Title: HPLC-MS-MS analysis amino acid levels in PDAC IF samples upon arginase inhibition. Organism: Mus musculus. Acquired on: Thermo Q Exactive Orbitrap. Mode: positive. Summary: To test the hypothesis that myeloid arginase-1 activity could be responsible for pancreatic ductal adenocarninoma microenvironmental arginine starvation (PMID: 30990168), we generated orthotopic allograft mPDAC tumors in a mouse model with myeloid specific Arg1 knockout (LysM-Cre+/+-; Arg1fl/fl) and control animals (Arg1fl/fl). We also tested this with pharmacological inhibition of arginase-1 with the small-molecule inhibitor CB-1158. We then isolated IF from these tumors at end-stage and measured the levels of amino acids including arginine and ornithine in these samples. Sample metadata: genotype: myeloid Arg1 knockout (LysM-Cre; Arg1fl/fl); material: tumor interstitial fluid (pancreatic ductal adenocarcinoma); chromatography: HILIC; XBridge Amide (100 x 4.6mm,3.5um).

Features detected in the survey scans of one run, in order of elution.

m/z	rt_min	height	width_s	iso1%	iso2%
146.0187	4.41	2.7e5	51	-	-
129.1385	4.41	1.7e5	17	-	-
102.0549	4.41	1.1e5	57	-	-
282.1687	4.41	7.8e4	14	-	-
60.0640	4.41	7.2e4	70	-	-
274.2123	4.41	6.6e4	24	-	-
206.0274	4.41	5.8e4	19	-	-
215.2229	4.41	5.7e4	17	-	-
89.1073	4.41	5.5e4	16	-	-
272.2330	4.41	5.4e4	16	-	-
236.9152	4.41	5.2e4	45	-	-
436.9431	4.41	4.6e4	13	-	-
182.0317	4.43	5.7e5	22	-	-
170.8541	4.43	3.4e4	41	-	-
278.9553	4.45	5.2e5	19	-	-
376.9317	4.45	9.6e4	19	-	-
354.9408	4.45	6.0e4	16	-	-
203.1831	4.45	4.3e4	59	-	-
75.0568	4.45	4.1e4	12	-	-
215.9314	4.45	3.7e4	16	-	-
214.9630	4.45	3.6e4	17	-	-
289.1620	4.45	3.4e4	31	-	-
318.2384	4.45	3.1e4	23	-	-
220.9799	4.45	3.1e4	17	-	-
146.1174	4.45	3.0e4	47	-	-
104.9923	4.48	8.4e5	51	-	-
290.2435	4.48	3.6e5	28	17	-
379.1725	4.48	1.9e5	30	18	-
203.0077	4.48	1.8e5	33	-	-
262.9819	4.48	1.8e5	19	-	-
199.9989	4.48	1.7e5	45	-	-
186.9953	4.48	1.5e5	44	-	-
296.9273	4.48	7.4e4	19	-	-
181.0216	4.48	6.9e4	13	-	-
301.2231	4.48	5.9e4	35	-	-
316.9198	4.48	5.8e4	41	-	-
212.1753	4.48	5.0e4	35	-	-
94.0620	4.48	4.9e4	69	-	-
280.9535	4.48	4.6e4	19	-	-
407.2242	4.48	4.6e4	13	-	-
230.9165	4.48	4.5e4	23	-	-
240.0760	4.48	4.4e4	25	-	-
247.0938	4.48	3.5e4	29	-	-
154.1225	4.50	3.0e5	41	-	-
335.1462	4.50	1.9e5	28	-	-
158.1651	4.50	5.2e4	51	-	-
363.1985	4.50	4.8e4	29	-	-
106.0862	4.50	4.2e4	54	-	-
113.0709	4.50	3.0e4	63	-	-
125.0902	4.50	3.0e4	57	-	-
275.1462	4.53	7.4e4	34	-	-
204.8311	4.53	4.2e4	28	-	-
259.2129	4.53	3.0e4	29	-	-
152.0705	4.53	2.9e4	47	-	-
247.1663	4.55	8.3e5	61	-	-
218.9431	4.55	5.8e5	44	4	14
202.9691	4.55	3.7e5	44	-	-
234.9169	4.55	2.2e5	47	-	-
114.0913	4.55	1.8e5	73	-	-
184.1807	4.55	1.3e5	52	-	-
319.1724	4.55	9.8e4	25	-	-
300.9459	4.55	8.5e4	30	-	-
284.9721	4.55	6.0e4	29	-	-
75.0441	4.55	5.8e4	35	-	-
245.0255	4.55	4.7e4	28	-	-
158.0810	4.55	4.5e4	51	-	-
437.2349	4.55	3.7e4	32	-	-
92.1102	4.55	3.1e4	59	-	-
419.0970	4.55	2.9e4	16	-	-
153.0900	4.58	1.7e5	66	-	-
98.9187	4.58	1.1e5	32	-	-
291.1201	4.58	1.1e5	36	-	-
290.1272	4.58	9.9e4	23	-	-
232.1133	4.58	5.2e4	23	-	-
109.0760	4.58	3.2e4	61	-	-
155.1258	4.60	3.2e4	32	-	-
192.2307	4.62	6.0e4	50	-	-
453.2090	4.67	3.2e5	23	26	-
191.0080	4.67	2.8e5	23	-	-
432.2797	4.67	2.4e5	22	-	-
206.9818	4.67	2.2e5	34	-	-
497.2353	4.67	1.9e5	33	15	-
192.1500	4.67	1.7e5	19	-	-
175.0340	4.67	9.6e4	35	-	-
369.2852	4.67	5.1e4	35	-	-
302.2880	4.67	4.4e4	13	-	-
192.1436	4.67	3.5e4	23	-	-
481.2604	4.67	3.4e4	9	-	-
231.1812	4.67	3.4e4	35	-	-
208.9798	4.67	3.3e4	29	-	-
302.1958	4.67	3.2e4	18	-	-
476.3056	4.70	1.6e5	23	21	-
75.0559	4.72	3.5e4	41	-	-
321.1304	4.75	5.4e5	29	13	7
365.1565	4.75	5.0e5	25	16	9
409.1825	4.75	4.0e5	19	18	-
388.2534	4.75	2.8e5	32	19	-
305.1566	4.75	2.7e5	25	14	-
117.1134	4.75	1.7e5	64	-	-
349.1826	4.75	1.3e5	25	-	-
233.2009	4.75	1.3e5	29	17	-
184.0028	4.75	1.1e5	38	-	-
393.2088	4.75	8.8e4	16	-	-
433.2831	4.75	4.3e4	35	-	-
240.9533	4.75	3.7e4	32	-	-
83.0515	4.75	3.1e4	32	-	-
137.0709	4.75	2.9e4	54	-	-
277.1045	4.77	5.2e5	31	12	7
344.2273	4.77	3.4e5	32	16	-
261.1307	4.77	3.3e5	31	12	-
155.0870	4.77	6.0e4	50	-	-
141.0657	4.77	3.3e4	63	-	-
300.2012	4.79	4.0e5	34	-	-
158.1538	4.79	1.4e5	70	-	-
248.1696	4.79	1.1e5	52	-	-
192.1464	4.79	7.0e4	28	-	-
297.2017	4.79	4.4e4	28	-	-
253.1754	4.79	3.0e4	32	-	-
113.1073	4.82	9.7e4	70	-	-
192.1738	4.82	5.3e4	32	-	-
83.0576	4.87	6.9e4	16	-	-
192.1521	4.89	2.0e5	15	-	-
148.9933	4.89	4.9e4	43	-	-
282.8506	4.89	4.6e4	45	-	-
250.2012	4.89	4.1e4	32	-	-
354.2350	4.89	3.9e4	19	-	-
435.3152	4.89	3.4e4	34	-	-
218.1075	4.89	3.0e4	28	-	-
120.0807	4.89	3.0e4	31	-	-
174.1488	4.92	4.9e5	35	10	-
484.2064	4.92	3.5e5	15	19	-
489.1619	4.92	2.8e5	12	17	-
225.0292	4.92	1.6e5	39	-	-
107.9667	4.92	9.7e4	48	-	-
343.2584	4.92	8.7e4	28	-	-
231.1183	4.92	7.4e4	35	-	-
270.1909	4.92	5.5e4	46	-	-
121.9743	4.92	5.0e4	18	-	-
236.1663	4.92	4.6e4	28	-	-
459.3509	4.92	4.2e4	28	-	-
110.0600	4.92	4.2e4	61	-	-
192.1285	4.92	4.0e4	28	-	-
253.1646	4.92	3.7e4	35	-	-
282.1464	4.92	3.1e4	44	-	-
491.2987	4.94	3.6e5	19	28	-
233.0784	4.94	2.9e5	31	-	-
192.1505	4.94	2.1e5	26	-	-
212.9381	4.94	6.9e4	29	-	-
193.1561	4.94	6.7e4	34	-	-
193.1570	4.94	6.3e4	34	-	-
196.9644	4.94	5.1e4	41	-	-
300.8218	4.94	4.7e4	41	-	-
193.1587	4.94	4.2e4	9	-	-
192.1894	4.94	3.3e4	35	-	-
213.1229	4.94	3.3e4	63	-	-
266.1724	4.94	3.1e4	34	-	-
356.7827	4.94	3.0e4	47	-	-
388.2682	4.94	2.9e4	29	-	-
453.3428	4.96	6.6e5	31	23	4
398.3118	4.96	4.0e5	22	23	-
217.1044	4.96	3.3e5	31	-	-
249.1571	4.96	2.5e5	35	-	-
362.2408	4.96	2.2e5	22	18	-
302.2433	4.96	1.3e5	44	17	-
470.3692	4.96	1.1e5	29	27	-
283.1748	4.96	6.6e4	32	-	-
394.2889	4.96	3.7e4	45	-	-
401.3113	4.96	3.5e4	43	-	-
176.9921	4.96	3.2e4	18	-	-
284.8480	4.96	3.1e4	37	-	-
194.1172	4.99	3.7e4	61	-	-
93.0650	5.01	3.1e4	63	-	-
266.1343	5.06	4.5e4	22	-	-
206.1386	5.06	2.9e4	38	-	-
168.1228	5.09	5.1e4	34	-	-
83.0579	5.11	7.2e4	29	-	-
81.0422	5.11	3.1e4	50	-	-
173.0782	5.14	6.0e4	34	-	-
253.1327	5.14	5.7e4	43	-	-
208.1540	5.14	5.4e4	34	-	-
212.1179	5.14	5.2e4	31	-	-
165.1135	5.14	4.9e4	66	-	-
273.2283	5.14	3.4e4	9	-	-
328.2324	5.16	2.9e4	19	-	-
180.1092	5.26	4.6e4	50	-	-
100.0392	5.26	4.2e4	56	-	-
164.9672	5.26	3.9e4	50	-	-
358.3673	5.28	5.5e5	21	21	3
124.0869	5.28	4.5e5	66	-	-
123.9407	5.28	4.1e5	48	-	-
240.8659	5.28	2.4e5	32	-	-
224.8920	5.28	1.9e5	35	-	-
325.8432	5.28	1.1e5	18	-	-
341.8171	5.28	8.0e4	15	-	-
208.9182	5.28	7.1e4	38	-	-
426.7947	5.28	5.8e4	13	-	-
309.8693	5.28	5.3e4	18	-	-
177.0391	5.28	4.9e4	19	-	-
242.8640	5.28	4.8e4	21	-	-
438.3782	5.28	4.1e4	34	-	-
